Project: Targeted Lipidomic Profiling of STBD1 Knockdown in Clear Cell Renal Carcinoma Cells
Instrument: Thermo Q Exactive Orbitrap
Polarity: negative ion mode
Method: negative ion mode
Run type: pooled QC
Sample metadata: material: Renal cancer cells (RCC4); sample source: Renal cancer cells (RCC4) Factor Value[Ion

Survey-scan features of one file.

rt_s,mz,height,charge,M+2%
598,225.1492,2.3e4,-,-
598,219.0871,1.9e4,-,-
599,819.7345,1.5e5,1,37
599,830.5548,1.3e5,1,-
599,943.7399,1.2e5,1,32
599,673.4141,1.0e5,-,-
599,846.7525,7.7e4,-,-
599,688.5287,5.1e4,-,-
599,898.5407,4.6e4,-,-
599,242.9434,4.1e4,-,-
599,704.5236,3.2e4,-,-
599,895.5014,2.9e4,-,-
599,446.9060,2.9e4,-,-
599,255.1237,1.7e4,-,-
601,738.5446,1.2e5,1,-
601,1046.4942,7.2e4,1,-
601,828.5763,5.8e4,-,-
601,325.8621,1.9e4,-,-
601,289.8856,1.7e4,-,-
603,978.5068,1.7e5,1,-
603,924.5956,1.7e5,1,13
603,856.5688,1.5e5,1,-
603,832.5055,1.2e5,1,-
603,780.5563,8.5e4,-,-
603,900.4909,7.5e4,-,-
603,859.5223,5.0e4,-,-
603,812.6560,4.1e4,-,-
603,968.4781,3.0e4,-,-
603,341.2698,2.5e4,-,-
603,973.4913,2.4e4,-,-
604,954.5665,1.2e5,1,-
604,924.5555,6.4e4,1,-
604,992.5834,5.5e4,1,-
604,800.5594,5.2e4,-,-
604,844.7226,4.0e4,-,-
604,950.6114,2.9e4,-,-
604,944.5368,2.9e4,-,-
604,714.5421,2.6e4,-,-
604,241.1081,2.2e4,-,-
604,299.9610,2.0e4,-,-
606,838.5965,1.2e5,1,-
606,792.5178,9.2e4,1,-
606,808.5628,5.4e4,1,56
606,876.5503,4.5e4,-,-
606,1022.5541,3.9e4,1,-
606,860.5018,3.6e4,-,-
606,934.6158,2.6e4,1,-
606,906.5824,2.0e4,-,-
606,289.1295,1.6e4,-,-
607,912.5950,1.6e5,1,20
607,842.5947,1.2e5,1,-
607,980.5821,5.2e4,1,-
607,378.9186,3.8e4,-,-
607,610.5416,3.1e4,-,-
607,452.9231,2.9e4,-,-
607,950.5666,2.3e4,-,-
607,225.1129,2.1e4,-,-
607,207.0659,1.5e4,-,-
609,900.5557,1.4e5,1,33
609,850.6410,1.1e5,-,-
609,968.5418,7.1e4,1,40
609,892.6441,6.5e4,1,-
609,1124.7311,5.1e4,-,-
609,384.9357,4.6e4,-,-
609,882.5839,3.6e4,1,-
609,890.5277,3.2e4,-,-
609,1036.5309,2.9e4,-,-
609,962.5284,2.2e4,-,-
609,229.9203,2.1e4,-,-
611,959.5841,1.1e5,1,-
611,754.5528,8.8e4,-,-
611,704.5604,5.1e4,1,-
611,1027.5724,4.5e4,-,-
611,822.5399,4.4e4,1,-
611,220.1466,3.3e4,-,-
611,933.5722,2.6e4,-,-
611,892.5299,2.6e4,-,-
611,894.5413,2.1e4,-,-
611,239.1651,1.6e4,-,-
612,574.4976,1.9e5,-,-
612,912.5350,1.8e5,-,-
612,1440.8960,1.0e5,-,-
612,256.9551,7.5e4,-,-
612,576.4943,6.2e4,-,-
612,248.9857,3.1e4,-,-
612,914.5396,3.1e4,-,-
612,247.9828,2.0e4,-,-
612,1116.4956,1.9e4,-,-
612,471.3331,1.7e4,-,-
614,980.5216,7.7e4,1,-
614,223.0282,6.6e4,-,-
614,704.5238,6.4e4,1,-
614,984.5294,4.7e4,1,-
614,906.5149,3.5e4,-,-
614,1522.1571,3.0e4,1,-
614,207.1386,2.8e4,-,-
614,1049.5110,2.4e4,-,-
614,904.5734,2.4e4,-,-
614,230.9556,1.8e4,-,-
614,829.6166,1.8e4,-,-
615,780.5684,1.6e5,1,-
615,994.5588,1.4e5,1,18
615,792.5548,1.2e5,1,-
615,848.5551,1.1e5,1,44
615,316.9480,7.5e4,-,-
615,1331.8181,6.6e4,-,-
615,1100.2713,6.3e4,-,-
615,916.5421,6.1e4,1,55
615,870.5629,5.4e4,-,-
615,1062.5465,5.2e4,1,-
615,239.0595,4.6e4,-,-
615,920.5547,4.4e4,-,-
615,974.5033,3.2e4,-,-
615,1536.1966,3.0e4,-,-
615,783.5699,2.3e4,-,-
615,306.9193,2.0e4,-,-
617,884.5992,1.9e5,1,-
617,1237.8151,1.7e5,1,35
617,1176.7624,1.4e5,1,-
617,730.5764,1.1e5,1,-
617,742.5021,8.2e4,-,-
617,908.5989,7.0e4,1,-
617,952.5867,6.8e4,1,-
617,988.5413,3.4e4,-,-
617,875.5725,3.1e4,-,-
617,1056.5287,2.5e4,-,-
617,623.5308,2.0e4,-,-
617,828.6131,1.9e4,-,-
619,738.5446,1.2e5,1,18
619,801.5743,1.2e5,-,-
619,904.5311,1.0e5,-,-
619,1150.7465,5.4e4,-,-
619,868.6350,4.8e4,-,-
619,248.9859,3.1e4,-,-
619,1265.9814,2.3e4,-,-
619,289.8857,2.0e4,-,-
620,758.4875,1.6e5,1,35
620,898.4741,8.5e4,1,-
620,866.5152,8.2e4,-,-
620,1446.1290,7.8e4,1,40
620,826.4754,7.1e4,1,51
620,301.1662,6.8e4,-,-
620,870.6238,6.0e4,-,-
620,966.4612,5.0e4,-,-
620,820.4836,3.8e4,-,-
620,1040.4642,3.6e4,-,-
620,211.0972,3.3e4,-,-
620,959.4443,3.2e4,-,-
620,971.4956,2.4e4,-,-
620,845.4537,2.0e4,-,-
620,297.2072,1.9e4,-,-
622,1402.0647,1.3e5,1,37
622,824.5438,9.5e4,1,-
622,1424.0458,9.1e4,1,52
622,1452.8956,8.4e4,1,-
622,655.3517,7.1e4,-,-
622,800.4548,6.6e4,1,-
622,972.4759,6.2e4,1,-
622,338.1976,4.8e4,-,-
622,749.4335,4.2e4,-,-
622,1542.0518,4.0e4,-,-
622,656.2591,3.6e4,-,-
622,202.9392,3.6e4,-,-
622,701.4331,3.4e4,-,-
622,239.2093,3.3e4,-,-
622,265.8507,2.5e4,-,-
622,219.0870,2.4e4,-,-
622,890.5921,2.3e4,-,-
622,214.1446,2.1e4,-,-
622,229.1080,1.9e4,-,-
624,808.5035,1.5e5,1,32
624,954.5062,1.5e5,1,-
624,1474.0611,1.0e5,1,57
624,1502.0930,9.7e4,-,-
624,785.5078,9.5e4,1,-
624,1022.4940,7.8e4,-,-
624,1478.0936,7.7e4,1,63
624,830.4877,7.3e4,1,-
624,880.5013,6.1e4,1,57
624,243.1600,6.1e4,-,-
624,1528.1094,5.9e4,1,-
624,876.4900,5.8e4,1,-
624,948.4881,5.6e4,-,-
624,1504.0985,5.3e4,1,-
624,943.6284,4.7e4,-,-
624,1501.0812,4.6e4,-,-
624,491.3598,4.2e4,-,-
624,814.5093,3.8e4,-,-
624,894.4626,3.7e4,1,58
624,1496.1423,3.4e4,1,60
624,1034.4483,2.8e4,-,-
624,326.2210,2.8e4,-,-
624,259.3489,2.6e4,-,-
624,281.2489,2.5e4,-,-
624,768.4803,2.4e4,-,-
624,299.2230,2.4e4,-,-
624,257.8192,2.4e4,-,-
624,487.3219,2.0e4,-,-
624,207.0660,1.6e4,-,-
625,962.6779,1.5e5,1,-
625,835.5227,9.6e4,-,-
625,988.6941,7.5e4,1,-
625,834.5183,7.3e4,-,-
625,1428.0785,5.0e4,1,-
625,981.5262,4.4e4,-,-
625,944.4766,3.8e4,-,-
625,861.5385,3.5e4,-,-
625,903.5078,3.4e4,-,-
625,327.2178,2.5e4,-,-
625,267.1967,2.3e4,-,-
625,239.0925,1.6e4,-,-
627,862.5191,1.8e5,1,20
627,912.5352,1.7e5,1,20
627,985.5992,4.0e4,-,-
627,902.5022,3.6e4,-,-
627,744.5158,3.6e4,-,-
627,853.4922,2.6e4,-,-
628,1249.8154,1.1e5,1,-
628,930.5057,7.5e4,1,-
628,790.5625,7.3e4,1,-
628,784.5031,5.7e4,-,-
628,998.4940,2.6e4,-,-
628,325.8623,2.0e4,-,-
628,275.8798,1.9e4,-,-
628,900.4876,1.8e4,-,-
630,934.6550,9.0e4,1,-
630,976.6269,5.5e4,1,-
630,219.8451,5.0e4,-,-
630,384.9355,4.4e4,-,-
630,225.8970,3.8e4,-,-
630,974.4974,3.4e4,-,-
630,940.5528,3.2e4,-,-
630,924.4907,3.0e4,-,-
630,231.8709,2.4e4,-,-
630,229.9202,2.2e4,-,-
630,1365.9757,2.1e4,-,-
632,942.5666,1.8e5,1,-
632,838.5177,1.4e5,1,19
632,1010.5530,8.1e4,1,-
632,906.5081,8.0e4,1,-
632,760.5048,5.0e4,1,-
632,871.6225,4.4e4,-,-
632,1078.5401,4.2e4,-,-
632,1004.5376,3.0e4,-,-
632,1042.4840,2.7e4,-,-
632,227.8940,1.5e4,-,-
633,796.5738,7.1e4,-,-
633,655.4967,6.3e4,1,-
633,797.5657,5.4e4,1,-
633,956.5209,3.9e4,-,-
633,1082.6977,3.4e4,-,-
633,878.5109,2.8e4,-,-
633,379.2688,1.7e4,-,-
635,888.5346,1.1e5,1,-
635,796.5422,6.9e4,-,-
635,988.6927,6.0e4,-,-
635,1662.1884,4.1e4,1,-
635,747.5729,4.1e4,-,-
635,864.5403,3.9e4,-,-
635,1488.1356,2.4e4,-,-
635,205.9879,1.9e4,-,-
635,362.1668,1.8e4,-,-
635,345.1923,1.5e4,-,-
637,846.5622,1.4e5,1,-
637,849.5980,1.2e5,1,-
637,239.9491,5.9e4,-,-
637,1540.1697,5.3e4,1,-
637,1514.1551,4.8e4,1,60
637,1490.1494,4.0e4,1,-
637,250.9813,3.1e4,-,-
637,249.1379,3.1e4,-,-
637,248.8101,3.0e4,-,-
638,239.9028,8.7e4,-,-
638,946.5860,6.5e4,1,-
638,1756.1916,5.6e4,1,-
638,862.5582,5.4e4,1,-
638,802.5981,5.3e4,-,-
638,1594.2000,5.1e4,1,-
638,1610.1826,4.2e4,-,-
638,799.6078,3.8e4,-,-
638,1023.5335,3.5e4,-,-
638,1567.1875,3.4e4,-,-
638,688.5285,3.4e4,-,-
638,924.6505,3.0e4,-,-
638,208.2807,3.0e4,-,-
638,980.5393,2.6e4,-,-
638,225.1494,2.4e4,-,-
638,960.6698,2.4e4,-,-
638,309.2072,2.0e4,-,-
638,1160.5110,1.6e4,-,-
638,382.2834,1.5e4,-,-
640,1620.2154,2.0e5,1,61
640,1688.2035,1.1e5,1,48
640,836.5414,9.8e4,-,-
640,962.5650,9.5e4,1,-
640,1646.2319,8.6e4,1,41
640,848.5963,7.4e4,-,-
640,917.5833,6.9e4,1,22
640,738.5452,6.3e4,1,-
640,884.5670,5.4e4,1,-
640,1098.5394,4.5e4,1,-
640,1091.5220,3.4e4,-,-
640,285.9087,3.0e4,-,-
640,905.6135,2.9e4,-,-
640,1028.5399,2.9e4,-,-
640,299.9608,2.6e4,-,-
640,982.5336,2.4e4,-,-
641,829.6457,1.5e5,1,21
641,958.5536,1.2e5,1,54
641,1030.5520,7.7e4,1,38
641,916.5788,5.9e4,-,-
641,846.6011,4.7e4,1,-
641,221.0244,4.2e4,-,-
641,897.6340,2.6e4,-,-
641,1715.2215,2.3e4,-,-
641,1082.5607,2.2e4,-,-
641,485.3486,1.9e4,-,-
641,875.6175,1.9e4,-,-
643,206.9723,1.3e5,-,-
643,1104.5575,9.9e4,1,25
643,984.5637,4.6e4,1,53
643,1052.5488,3.4e4,-,-
643,1159.5099,3.4e4,-,-
643,788.6257,3.0e4,-,-
643,1014.5730,2.7e4,1,-
643,1240.5322,2.2e4,-,-
643,230.9555,2.1e4,-,-
643,229.1079,1.7e4,-,-
645,994.5984,1.1e5,1,28
645,1026.5420,8.3e4,1,-
645,888.5744,8.2e4,1,-
645,866.6545,8.2e4,1,-
645,699.4307,5.4e4,-,-
645,1172.5452,4.7e4,1,-
645,956.5616,4.4e4,-,-
645,870.5633,4.0e4,-,-
645,1094.5276,3.7e4,-,-
645,247.9827,2.3e4,-,-
645,373.2235,1.9e4,-,-
645,1092.5307,1.8e4,-,-
645,269.1395,1.7e4,-,-
646,724.5198,1.6e5,1,-
646,678.5294,1.4e5,1,-
646,564.5360,1.0e5,-,-
646,646.4607,8.9e4,1,-
646,644.4624,8.3e4,-,-
646,1062.5861,7.3e4,1,-
646,778.6003,4.8e4,-,-
646,650.5556,3.5e4,-,-
646,306.9377,3.3e4,-,-
646,1130.5723,2.8e4,-,-
646,335.8913,2.5e4,-,-
646,699.5972,2.2e4,-,-
646,255.1965,2.1e4,-,-
646,238.9316,1.8e4,-,-
646,865.5799,1.6e4,-,-
646,239.1648,1.6e4,-,-
648,786.5278,1.9e5,1,-
648,248.9602,1.2e5,-,-
648,316.9481,1.1e5,-,-
648,1492.9251,8.7e4,-,-
648,854.5144,7.5e4,1,-
648,796.5441,5.3e4,1,-
648,452.9233,4.6e4,-,-
648,210.9493,2.8e4,-,-
648,1053.5575,2.6e4,-,-
648,279.8567,2.5e4,-,-
648,1042.5200,2.0e4,-,-
648,1056.5697,1.8e4,-,-
650,964.6933,6.8e4,-,-
650,990.7104,4.7e4,-,-
650,306.9194,3.9e4,-,-
650,310.9313,3.5e4,-,-
650,219.0870,2.4e4,-,-
650,493.2423,2.0e4,-,-
651,868.6113,1.7e5,1,-
651,804.6145,1.6e5,1,-
651,894.6287,8.8e4,-,-
651,767.6082,6.2e4,-,-
651,888.5351,5.7e4,-,-
651,1602.8850,5.4e4,-,-
651,662.5510,2.6e4,-,-
653,820.5488,2.0e5,-,-
653,884.6386,1.3e5,1,-
653,914.6036,1.3e5,-,-
653,688.5280,5.8e4,-,-
653,1532.1623,5.6e4,1,68
653,890.6309,3.4e4,-,-
653,652.5412,3.3e4,-,-
653,1600.1501,3.0e4,1,-
653,283.2282,2.2e4,-,-
653,1520.1034,2.0e4,1,-
653,241.1081,1.7e4,-,-
654,906.5465,9.5e4,-,-
654,1516.1292,9.1e4,1,-
654,926.5216,7.0e4,1,-
654,1289.8462,6.5e4,1,-
654,1538.1145,5.9e4,-,-
654,1498.1216,5.2e4,1,-
654,889.4793,5.2e4,-,-
